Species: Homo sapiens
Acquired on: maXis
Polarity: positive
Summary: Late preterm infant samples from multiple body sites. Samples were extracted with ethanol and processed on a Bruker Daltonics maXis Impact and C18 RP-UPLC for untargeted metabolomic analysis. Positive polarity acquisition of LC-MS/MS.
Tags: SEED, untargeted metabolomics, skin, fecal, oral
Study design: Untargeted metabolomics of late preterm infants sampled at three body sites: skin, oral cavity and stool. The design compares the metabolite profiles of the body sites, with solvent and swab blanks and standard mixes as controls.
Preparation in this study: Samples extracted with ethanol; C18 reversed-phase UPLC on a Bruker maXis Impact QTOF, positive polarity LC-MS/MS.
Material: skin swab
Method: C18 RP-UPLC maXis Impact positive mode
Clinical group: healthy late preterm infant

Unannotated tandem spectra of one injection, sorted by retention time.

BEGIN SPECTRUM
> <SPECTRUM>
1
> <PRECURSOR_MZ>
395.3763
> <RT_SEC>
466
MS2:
81.074|17.47
89.062|21.53
93.074|13.50
109.105|22.58
123.121|18.97
131.088|20.48
133.104|38.53
135.119|14.55
145.103|84.42
147.120|77.54
157.104|17.93
159.120|76.12
161.136|14.55
171.119|17.93
173.136|31.79
175.154|15.48
199.155|18.40
395.376|100.00
END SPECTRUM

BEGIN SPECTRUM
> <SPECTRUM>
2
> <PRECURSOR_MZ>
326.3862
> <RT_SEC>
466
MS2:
184.211|3.02
186.226|21.47
187.231|4.29
251.087|0.90
326.387|100.00
END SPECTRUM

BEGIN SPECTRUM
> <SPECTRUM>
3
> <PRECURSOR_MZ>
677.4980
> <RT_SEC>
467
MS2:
337.113|19.21
338.118|3.04
365.146|39.67
366.149|6.37
631.404|0.99
675.490|0.96
677.497|100.00
END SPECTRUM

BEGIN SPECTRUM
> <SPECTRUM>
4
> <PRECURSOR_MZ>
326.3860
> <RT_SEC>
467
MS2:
184.211|1.07
186.226|18.57
187.229|3.49
215.031|1.19
251.085|0.98
326.387|100.00
END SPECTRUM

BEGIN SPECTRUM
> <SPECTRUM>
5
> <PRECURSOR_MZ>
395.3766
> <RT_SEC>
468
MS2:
107.084|39.87
109.103|35.47
119.088|26.34
121.105|32.76
133.106|29.39
135.120|30.74
145.103|67.24
147.119|60.45
157.104|42.90
159.121|84.81
160.125|38.18
163.154|28.05
171.122|44.26
173.138|34.79
185.133|26.68
337.111|63.53
393.247|29.05
395.378|100.00
END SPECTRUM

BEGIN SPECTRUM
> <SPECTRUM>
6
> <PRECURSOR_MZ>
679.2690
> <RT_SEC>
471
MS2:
337.113|37.65
338.117|9.36
339.120|2.01
365.145|80.52
366.149|17.13
367.152|2.91
677.497|100.00
END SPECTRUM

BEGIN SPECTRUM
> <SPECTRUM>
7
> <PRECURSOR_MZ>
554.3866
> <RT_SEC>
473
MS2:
551.329|2.41
551.375|5.17
551.874|3.58
552.382|2.01
554.384|100.00
END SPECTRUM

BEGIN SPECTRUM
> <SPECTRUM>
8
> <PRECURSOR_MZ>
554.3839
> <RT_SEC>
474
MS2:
389.263|2.33
551.376|2.96
551.657|1.86
551.880|3.78
552.375|2.55
554.385|100.00
END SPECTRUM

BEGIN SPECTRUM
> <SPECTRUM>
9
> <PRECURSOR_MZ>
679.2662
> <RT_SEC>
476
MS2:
337.112|43.38
338.115|9.12
339.115|2.28
365.145|100.00
366.148|22.55
367.150|3.26
677.496|67.33
END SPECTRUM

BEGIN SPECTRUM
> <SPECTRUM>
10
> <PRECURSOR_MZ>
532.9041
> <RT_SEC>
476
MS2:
117.092|3.88
530.379|7.37
531.397|100.00
END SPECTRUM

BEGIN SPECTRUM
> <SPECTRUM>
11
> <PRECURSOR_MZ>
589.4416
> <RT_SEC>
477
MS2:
411.372|87.40
412.376|21.78
429.382|3.34
587.406|2.16
589.443|100.00
END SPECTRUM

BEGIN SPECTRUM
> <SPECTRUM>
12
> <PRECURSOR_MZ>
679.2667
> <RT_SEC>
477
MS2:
337.112|47.51
338.117|9.86
365.144|100.00
366.149|26.90
367.152|3.48
677.495|66.02
END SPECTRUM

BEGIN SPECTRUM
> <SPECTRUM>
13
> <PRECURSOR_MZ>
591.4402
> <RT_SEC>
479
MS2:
393.361|2.88
411.372|100.00
412.375|34.64
413.382|5.27
429.380|4.22
589.441|83.59
END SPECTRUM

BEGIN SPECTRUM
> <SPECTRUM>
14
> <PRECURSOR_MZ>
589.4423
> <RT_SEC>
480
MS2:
109.106|0.76
333.299|0.78
337.115|1.22
411.372|29.49
412.375|8.26
413.385|0.93
429.380|0.87
587.360|0.87
587.412|1.25
589.443|100.00
END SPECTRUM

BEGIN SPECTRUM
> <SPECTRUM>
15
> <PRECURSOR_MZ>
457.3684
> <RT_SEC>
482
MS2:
133.105|4.02
135.121|4.02
137.135|4.78
149.137|4.11
173.138|4.95
187.151|5.57
193.164|4.78
215.143|5.37
313.258|4.53
403.340|5.24
419.342|4.78
421.356|62.46
422.358|13.28
437.352|15.05
438.349|5.95
439.369|20.41
440.370|6.24
455.363|100.00
END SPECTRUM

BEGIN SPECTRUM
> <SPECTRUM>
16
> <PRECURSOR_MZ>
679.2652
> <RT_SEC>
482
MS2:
337.113|43.97
338.117|14.10
365.079|2.12
365.144|100.00
366.148|19.63
677.496|56.84
END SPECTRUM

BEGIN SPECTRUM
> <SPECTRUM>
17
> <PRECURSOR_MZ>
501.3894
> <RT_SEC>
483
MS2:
499.375|3.29
501.389|100.00
END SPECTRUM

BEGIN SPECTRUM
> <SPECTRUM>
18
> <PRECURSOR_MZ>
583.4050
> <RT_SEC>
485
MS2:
95.091|2.22
117.098|2.15
133.086|2.13
189.117|2.13
267.162|2.86
337.110|1.80
483.377|1.83
580.397|3.18
581.318|2.25
581.382|1.78
583.406|100.00
END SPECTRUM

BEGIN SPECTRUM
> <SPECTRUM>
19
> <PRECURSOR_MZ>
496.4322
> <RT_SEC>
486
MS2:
365.203|39.21
385.156|20.35
439.204|21.84
440.224|28.30
441.221|58.54
493.341|100.00
494.340|28.54
494.579|93.31
END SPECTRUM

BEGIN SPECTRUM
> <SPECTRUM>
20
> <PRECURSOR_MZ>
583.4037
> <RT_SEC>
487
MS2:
89.064|1.38
117.094|2.35
133.086|2.50
267.163|2.43
313.285|1.38
483.387|3.00
580.400|2.31
580.893|1.43
581.305|1.69
581.409|2.05
583.405|100.00
END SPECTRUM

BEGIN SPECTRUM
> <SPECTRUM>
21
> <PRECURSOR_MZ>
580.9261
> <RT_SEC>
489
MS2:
153.091|47.78
267.156|54.98
337.108|100.00
483.383|46.66
579.367|87.21
END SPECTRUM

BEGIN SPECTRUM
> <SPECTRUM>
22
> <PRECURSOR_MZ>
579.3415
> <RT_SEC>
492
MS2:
152.998|6.81
162.983|7.31
180.994|42.26
191.014|3.53
199.004|8.67
216.995|6.31
219.009|10.39
235.005|36.28
237.056|9.16
244.989|20.94
263.000|100.00
264.003|10.22
281.012|4.35
293.119|3.60
319.064|12.19
375.128|5.69
393.137|3.72
449.203|8.62
END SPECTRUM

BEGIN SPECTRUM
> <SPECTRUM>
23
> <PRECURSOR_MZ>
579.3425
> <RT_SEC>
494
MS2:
152.997|5.80
162.982|6.18
180.994|46.09
199.004|11.23
216.995|7.39
219.010|9.00
235.006|36.30
237.057|9.41
244.990|19.81
263.001|100.00
264.003|8.51
281.014|3.66
291.067|3.19
293.121|4.00
319.064|14.40
375.130|6.12
393.139|6.55
449.205|7.84
END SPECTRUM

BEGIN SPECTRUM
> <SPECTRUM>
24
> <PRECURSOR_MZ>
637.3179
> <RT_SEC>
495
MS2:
147.121|4.71
239.050|2.05
337.032|22.46
338.033|2.18
393.095|28.64
394.100|4.78
469.124|4.18
525.192|29.71
526.195|9.37
527.198|2.10
581.255|100.00
582.258|34.79
583.263|7.56
637.319|40.80
END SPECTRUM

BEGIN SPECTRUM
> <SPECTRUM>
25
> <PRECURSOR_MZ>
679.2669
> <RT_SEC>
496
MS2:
295.113|2.22
337.031|5.39
337.112|45.00
338.122|7.04
365.144|100.00
366.149|18.86
367.152|3.82
393.094|11.64
525.193|14.89
526.192|4.79
581.255|68.65
582.260|23.07
583.262|3.00
637.319|51.07
638.322|21.25
639.321|4.19
677.431|2.59
677.491|3.74
END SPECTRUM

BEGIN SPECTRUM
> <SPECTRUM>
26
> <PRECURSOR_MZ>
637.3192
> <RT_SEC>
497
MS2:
147.120|7.30
239.052|3.36
295.116|3.10
337.030|28.52
338.036|3.00
393.095|40.19
394.098|6.60
469.127|6.26
525.192|32.37
526.196|9.98
581.255|100.00
582.258|30.81
583.260|6.59
637.319|37.52
END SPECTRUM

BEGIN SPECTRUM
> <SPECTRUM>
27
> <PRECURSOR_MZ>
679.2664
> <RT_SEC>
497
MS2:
147.119|2.63
337.031|5.17
337.112|47.34
338.113|8.03
365.082|2.83
365.143|100.00
366.148|25.78
367.143|2.82
393.093|11.54
525.194|11.87
581.255|52.98
582.263|14.48
583.267|3.84
637.319|31.42
638.323|14.40
639.324|2.71
676.492|2.63
677.454|3.14
END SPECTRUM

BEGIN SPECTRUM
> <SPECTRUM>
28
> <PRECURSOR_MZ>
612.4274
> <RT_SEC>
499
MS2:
117.094|1.94
317.183|2.12
609.424|3.52
610.439|1.58
612.425|100.00
END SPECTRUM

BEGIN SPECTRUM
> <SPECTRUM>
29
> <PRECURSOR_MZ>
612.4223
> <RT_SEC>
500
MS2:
117.089|2.02
179.072|2.05
269.140|1.82
283.265|1.51
315.108|1.59
337.113|1.23
505.346|1.34
561.259|1.54
609.355|1.83
609.416|3.28
609.915|2.22
610.432|1.91
610.908|1.60
612.424|100.00
END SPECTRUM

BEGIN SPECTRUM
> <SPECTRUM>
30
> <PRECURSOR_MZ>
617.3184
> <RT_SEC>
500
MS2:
179.073|12.03
269.140|20.36
315.101|20.50
331.957|8.67
351.966|9.82
389.176|11.40
393.975|17.43
413.978|9.56
455.996|21.01
476.003|21.09
477.996|30.69
540.015|100.00
543.243|8.46
558.027|35.28
561.254|12.16
613.930|12.24
614.432|8.54
617.319|96.78
END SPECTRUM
